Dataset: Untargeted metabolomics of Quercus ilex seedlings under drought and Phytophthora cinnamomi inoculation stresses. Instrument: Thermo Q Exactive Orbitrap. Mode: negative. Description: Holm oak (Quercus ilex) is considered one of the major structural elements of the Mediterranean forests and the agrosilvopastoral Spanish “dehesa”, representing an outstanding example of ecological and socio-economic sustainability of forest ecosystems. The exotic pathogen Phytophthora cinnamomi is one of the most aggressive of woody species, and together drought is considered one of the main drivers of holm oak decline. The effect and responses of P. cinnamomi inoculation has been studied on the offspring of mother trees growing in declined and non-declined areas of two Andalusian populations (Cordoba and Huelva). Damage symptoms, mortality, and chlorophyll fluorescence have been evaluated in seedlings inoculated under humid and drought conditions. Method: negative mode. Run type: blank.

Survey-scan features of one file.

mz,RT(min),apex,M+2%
549.1967,11.37,1.9e5,-
759.1768,11.37,1.7e5,-
205.0335,11.37,1.7e5,-
827.1643,11.37,1.6e5,-
413.2220,11.37,1.5e5,-
753.1590,11.37,2.3e5,-
112.4210,11.37,2.2e5,-
685.1712,11.37,2.0e5,-
351.2513,11.37,1.9e5,-
691.1885,11.37,1.6e5,-
91.0036,11.38,2.5e6,-
112.9983,11.38,1.7e5,-
113.1534,11.40,1.5e5,-
479.3227,11.41,2.0e5,-
112.9455,11.42,2.7e5,-
316.9665,11.42,1.5e5,-
573.3193,11.42,9.5e5,-
591.2780,11.42,7.6e5,-
113.5556,11.42,6.3e5,-
167.0348,11.42,1.5e5,-
505.3324,11.43,1.3e6,-
634.8900,11.44,3.8e5,-
112.9815,11.44,2.1e6,-
633.8563,11.44,2.2e5,-
193.0352,11.44,1.5e5,-
112.4205,11.47,2.2e5,-
248.9734,11.47,1.9e5,-
113.5552,11.48,6.8e5,-
113.5564,11.48,7.1e5,-
112.4196,11.48,7.0e5,-
916.8002,11.48,2.0e5,-
112.9819,11.49,2.1e6,-
174.9498,11.49,1.6e5,-
100.9368,11.49,2.1e5,-
248.9736,11.50,2.1e5,-
353.2153,11.50,9.6e5,-
823.8448,11.51,2.1e5,-
112.9719,11.51,2.8e5,-
91.0036,11.52,2.5e6,-
696.8602,11.52,2.1e5,-
144.9233,11.52,2.9e6,-
459.3266,11.52,1.0e6,-
505.3325,11.52,6.1e5,-
573.3196,11.52,3.7e5,-
713.8405,11.52,1.6e5,-
317.9510,11.53,1.4e6,-
112.4180,11.53,6.1e5,-
112.9466,11.54,2.3e5,-
702.8770,11.54,2.3e5,-
800.8159,11.54,1.9e5,-
499.9176,11.54,1.8e5,-
96.9727,11.54,1.5e5,-
112.9960,11.55,2.0e5,-
453.9261,11.56,8.0e5,-
590.9019,11.56,2.7e5,-
560.8858,11.57,2.9e5,-
690.8782,11.57,1.9e5,-
770.8640,11.58,1.7e5,-
936.7903,11.58,1.7e5,-
891.8314,11.58,1.6e5,-
364.9371,11.58,4.1e5,-
721.8632,11.58,3.3e5,-
112.9822,11.59,1.9e6,-
789.8511,11.59,2.5e5,-
386.9394,11.60,3.9e5,-
248.9467,11.60,2.0e5,-
868.8035,11.60,1.8e5,-
498.9157,11.60,6.4e5,-
666.8415,11.60,2.1e5,-
834.8103,11.60,1.6e5,-
112.9816,11.61,1.9e6,-
711.4978,11.61,2.5e5,-
625.5520,11.61,2.5e5,-
693.5394,11.61,1.8e5,-
144.9233,11.61,2.8e6,-
517.2994,11.61,2.8e5,-
764.8467,11.61,1.6e5,-
449.3123,11.62,1.4e6,-
355.3217,11.62,3.0e5,-
672.8589,11.62,2.3e5,-
681.8531,11.62,1.7e5,-
305.2154,11.62,1.6e5,-
407.1870,11.62,1.6e5,-
715.8466,11.62,1.8e5,-
793.8627,11.64,1.6e5,-
657.8883,11.64,3.4e5,-
569.3361,11.64,2.9e5,-
681.8237,11.64,1.6e5,-
651.8710,11.65,4.2e5,-
734.8287,11.65,1.6e5,-
78.9590,11.66,2.0e6,-
566.9029,11.66,5.2e5,-
572.8513,11.66,1.6e5,-
511.8555,11.66,1.8e5,-
318.9518,11.67,5.3e5,-
454.9271,11.67,3.3e5,-
450.8985,11.67,1.9e5,-
820.8388,11.67,1.9e5,-
619.8822,11.67,1.5e5,-
112.9821,11.68,1.6e6,-
91.0036,11.68,2.3e6,-
362.9406,11.68,2.3e6,-
928.8348,11.68,2.4e5,-
474.8674,11.68,1.5e5,-
430.9280,11.69,9.5e5,-
78.9590,11.69,2.3e6,-
755.8572,11.69,2.8e5,-
310.8798,11.69,1.6e5,-
704.8517,11.69,1.6e5,-
113.5561,11.70,7.1e5,-
296.9506,11.70,3.6e5,-
517.2620,11.70,2.0e5,-
145.9415,11.70,1.6e5,-
447.9090,11.71,5.5e5,-
718.8550,11.72,1.9e6,-
112.9813,11.73,2.0e6,-
146.0247,11.73,1.5e5,-
164.9444,11.73,1.5e5,-
855.8344,11.73,1.5e5,-
834.8099,11.74,1.9e5,-
100.9369,11.74,1.8e5,-
96.9728,11.74,1.7e5,-
316.9665,11.74,1.6e5,-
157.0117,11.74,1.6e5,-
650.8678,11.75,2.5e6,-
294.9531,11.75,2.0e6,-
724.8719,11.75,1.6e6,-
656.8847,11.76,2.3e6,-
248.9734,11.76,1.9e5,-
837.8186,11.76,1.9e5,-
369.3371,11.77,2.7e5,-
448.9103,11.77,2.2e5,-
823.8454,11.77,2.2e5,-
100.9368,11.78,1.7e5,-
854.8306,11.79,7.4e5,-
780.8261,11.81,4.7e5,-
701.8439,11.81,2.7e5,-
248.9732,11.81,2.2e5,-
385.9385,11.81,1.0e6,-
96.9727,11.81,1.7e5,-
583.3520,11.81,1.6e5,-
521.9132,11.82,6.9e5,-
714.8422,11.82,1.8e5,-
568.9012,11.82,1.6e5,-
730.8372,11.83,2.2e5,-
860.8476,11.84,4.8e5,-
922.8190,11.85,3.7e5,-
936.7901,11.85,1.8e5,-
316.9667,11.85,1.7e5,-
518.8853,11.85,1.5e5,-
990.8041,11.85,2.3e5,-
357.9219,11.86,1.7e5,-
78.9590,11.86,2.4e6,-
112.9984,11.86,1.9e5,-
96.9663,11.86,1.6e5,-
834.8102,11.87,2.1e5,-
758.8654,11.87,1.5e5,-
589.9008,11.88,5.4e5,-
407.1871,11.88,4.7e5,-
646.8556,11.88,2.0e5,-
565.8693,11.88,1.6e5,-
638.8338,11.88,1.7e5,-
721.5707,11.89,9.3e5,-
340.2029,11.89,9.0e5,-
739.5296,11.89,8.5e5,19
687.8694,11.89,2.9e5,-
715.8467,11.89,1.5e5,-
653.5837,11.90,9.9e5,-
475.1747,11.90,1.8e5,-
112.4177,11.90,5.1e5,-
168.9893,11.90,1.8e5,-
837.8186,11.91,2.1e5,-
96.9662,11.91,1.6e5,-
316.9284,11.91,1.6e5,-
341.1953,11.92,2.1e5,-
100.9369,11.92,1.7e5,-
180.0594,11.92,1.5e5,-
337.2053,11.93,1.7e6,-
511.8555,11.93,2.2e5,-
383.3528,11.93,5.9e5,-
405.1924,11.93,2.8e5,-
113.5561,11.94,7.6e5,-
112.4189,11.94,7.4e5,-
338.2087,11.94,3.1e5,-
112.9818,11.95,2.0e6,-
408.3030,11.95,5.6e5,-
177.0404,11.95,1.6e5,-
715.8172,11.95,1.6e5,-
100.9368,11.95,1.6e5,-
848.8149,11.96,3.4e5,-
797.8082,11.96,1.7e5,-
468.8966,11.97,3.4e5,-
493.3565,11.97,2.8e5,-
855.8330,11.97,1.5e5,-
577.8670,11.97,1.5e5,-
78.9590,11.99,2.4e6,-
248.9735,11.99,2.0e5,-
670.8588,11.99,1.6e5,-
144.9233,11.99,2.1e6,-
559.3464,11.99,1.3e6,-
113.5567,12.00,7.4e5,-
112.4191,12.00,7.1e5,-
545.2788,12.00,2.6e5,-
367.2308,12.02,4.6e5,-
752.8496,12.02,2.3e5,-
509.8792,12.02,1.8e5,-
706.8209,12.02,1.7e5,-
101.9337,12.02,2.8e6,-
628.8733,12.02,2.8e5,-
738.8452,12.02,1.7e5,-
112.9815,12.03,2.1e6,-
113.5575,12.03,4.8e5,-
725.8751,12.03,2.3e5,-
540.8553,12.03,1.8e5,-
113.5549,12.03,5.0e5,-
75.0087,12.04,2.0e5,-
164.9444,12.04,1.7e5,-
332.6752,12.05,1.7e5,-
144.9233,12.05,2.2e6,-
652.8714,12.05,1.7e5,-
536.8838,12.06,3.1e5,-
534.8583,12.06,1.7e5,-
400.9090,12.07,3.9e5,-
492.8986,12.07,3.4e5,-
653.8759,12.07,2.4e5,-
83.9307,12.08,1.7e5,-
288.8871,12.08,1.5e5,-
800.8163,12.09,2.9e5,-
857.8385,12.09,2.2e5,-
715.8462,12.09,1.5e5,-
205.0335,12.10,1.6e5,-
823.8448,12.10,1.8e5,-
936.7895,12.10,1.7e5,-
783.8048,12.11,1.7e5,-
712.8089,12.11,1.6e5,-
338.8930,12.12,2.6e5,-
174.9637,12.12,1.6e5,-
112.4047,12.12,1.6e5,-
684.8614,12.12,2.5e5,-
684.7819,12.13,1.7e5,-
379.9215,12.13,7.2e5,-
983.8136,12.13,3.6e5,-
96.9726,12.13,2.1e5,-
180.9812,12.13,1.6e5,-
499.9176,12.14,1.6e5,-
522.9141,12.14,2.9e5,-
177.0404,12.14,1.6e5,-
521.8619,12.14,1.6e5,-
174.9498,12.14,1.6e5,-
690.8782,12.15,1.5e5,-
537.8658,12.16,2.4e5,-
764.8467,12.16,1.6e5,-
473.3996,12.17,3.4e6,-
719.8582,12.17,3.2e5,-
509.3763,12.17,1.9e5,-
101.9337,12.17,3.1e6,-
131.9442,12.17,1.8e6,-
587.3927,12.17,1.0e6,-
466.8721,12.17,1.9e5,-
96.9727,12.17,1.5e5,-
112.4183,12.18,4.7e5,-
113.5573,12.18,4.6e5,-
916.8006,12.18,2.1e5,-
658.8893,12.18,1.6e5,-
868.8035,12.18,1.6e5,-
645.8540,12.18,1.5e5,-
786.8427,12.19,1.1e6,-
950.7643,12.19,4.3e5,-
715.8464,12.19,1.7e5,-
606.8484,12.19,2.0e5,-
583.8838,12.20,4.6e5,-
168.9893,12.20,1.5e5,-
78.9590,12.20,2.8e6,-
951.8351,12.20,2.8e5,-
1012.7353,12.20,1.8e5,-
787.8453,12.21,2.2e5,-
128.9284,12.21,1.6e5,-
734.8286,12.21,1.7e5,-
112.4047,12.21,1.5e5,-
233.1546,12.21,1.5e5,-
425.9101,12.22,1.9e5,-
96.9726,12.23,2.0e5,-
78.9590,12.25,3.0e6,-
431.9297,12.25,2.3e5,-
128.9595,12.25,1.9e5,-
834.8101,12.25,1.7e5,-
408.8504,12.25,1.7e5,-
747.8055,12.26,1.8e5,-
704.8516,12.26,1.6e5,-
616.8449,12.27,1.0e6,-
96.9727,12.27,1.9e5,-
672.8588,12.27,1.6e5,-
295.9542,12.27,3.2e5,-
561.4525,12.27,1.8e5,-
521.8622,12.27,1.6e5,-
357.9219,12.27,1.5e5,-
405.3041,12.28,1.5e5,-
112.9822,12.29,1.8e6,-
305.0488,12.29,1.6e5,-
769.8306,12.29,2.6e5,-
112.9822,12.30,1.9e6,-
381.2314,12.30,8.3e5,-
113.5553,12.30,4.7e5,-
504.8817,12.30,2.8e5,-
638.8338,12.30,1.7e5,-
232.9145,12.30,1.6e5,-
133.0140,12.30,1.6e5,-
407.1871,12.31,1.8e5,-
112.9815,12.31,2.1e6,-
71.0138,12.32,1.8e5,-
714.8425,12.33,1.6e5,-
783.8040,12.33,1.6e5,-
78.9590,12.34,2.9e6,-
113.5560,12.34,8.0e5,-
112.9460,12.34,2.9e5,-
382.9252,12.34,1.9e5,-
113.0242,12.35,4.9e5,-
516.8970,12.35,2.3e5,-
164.9444,12.35,2.0e5,-
248.9467,12.36,2.2e5,-
868.8035,12.36,1.8e5,-
325.1659,12.36,1.5e5,-
205.0336,12.36,1.5e5,-
766.8222,12.36,2.4e5,-
696.8601,12.37,1.7e5,-
469.8794,12.38,2.1e5,-
798.8146,12.38,1.7e5,-
368.9064,12.38,4.6e5,-
113.0243,12.39,4.6e5,-
630.8479,12.39,2.4e5,-
393.8935,12.40,3.1e5,-
803.8249,12.40,2.2e5,-
503.8482,12.40,2.0e5,-
112.9956,12.40,1.6e5,-
101.9336,12.41,2.7e6,-
91.0036,12.41,2.4e6,-
248.9737,12.41,2.4e5,-
690.8783,12.41,1.6e5,-
730.8372,12.41,2.6e5,-
789.8509,12.41,1.8e5,-
113.5569,12.42,6.6e5,-
527.8793,12.43,2.4e5,-
113.0257,12.43,2.2e5,-
101.9337,12.43,2.6e6,-
113.5557,12.43,1.1e6,-
112.4191,12.43,1.1e6,-
259.0433,12.43,2.9e5,-
837.8189,12.44,2.0e5,-
712.8087,12.44,1.7e5,-
540.8546,12.45,1.5e5,-
417.2103,12.45,3.5e5,-
205.0335,12.45,1.7e5,-
610.8271,12.46,9.1e5,-
78.9589,12.46,3.1e6,-
146.9463,12.46,3.5e5,-
233.9477,12.46,2.4e5,-
606.8479,12.46,2.2e5,-
572.8693,12.46,1.5e5,-
180.9809,12.47,1.7e5,-
604.8712,12.47,2.4e5,-
272.8759,12.47,1.7e5,-
521.8620,12.47,1.6e5,-
599.8632,12.48,2.7e5,-
432.9259,12.48,1.7e5,-
783.8045,12.48,1.7e5,-
758.7861,12.48,1.6e5,-
633.8563,12.48,3.0e5,-
698.8351,12.48,2.9e5,-
233.1545,12.48,1.8e5,-
1012.7362,12.48,1.8e5,-
317.8999,12.49,1.6e5,-
706.8213,12.49,1.6e5,-
112.9815,12.49,2.3e6,-
797.8080,12.49,1.6e5,-
78.9589,12.50,3.0e6,-
534.8579,12.50,1.9e5,-
704.8520,12.50,1.9e5,-
158.9909,12.50,1.5e5,-
91.0036,12.50,2.7e6,-
619.8826,12.50,1.8e5,-
325.1659,12.50,1.7e5,-
582.8533,12.50,1.6e5,-
112.9821,12.51,2.2e6,-
511.8554,12.51,3.2e5,-
248.9734,12.51,2.2e5,-
747.8061,12.51,1.5e5,-
408.8504,12.51,2.0e5,-
145.9415,12.51,1.6e5,-
270.9000,12.51,1.6e5,-
678.8150,12.52,1.1e6,-
425.2577,12.52,4.0e5,-
734.8288,12.52,1.9e5,-
332.6753,12.52,1.7e5,-
572.4315,12.52,1.6e5,-
288.8871,12.52,1.6e5,-
469.8792,12.53,2.1e5,-
357.9219,12.53,1.7e5,-
112.4210,12.55,2.3e5,-
78.9590,12.56,3.2e6,-
112.9817,12.56,2.2e6,-
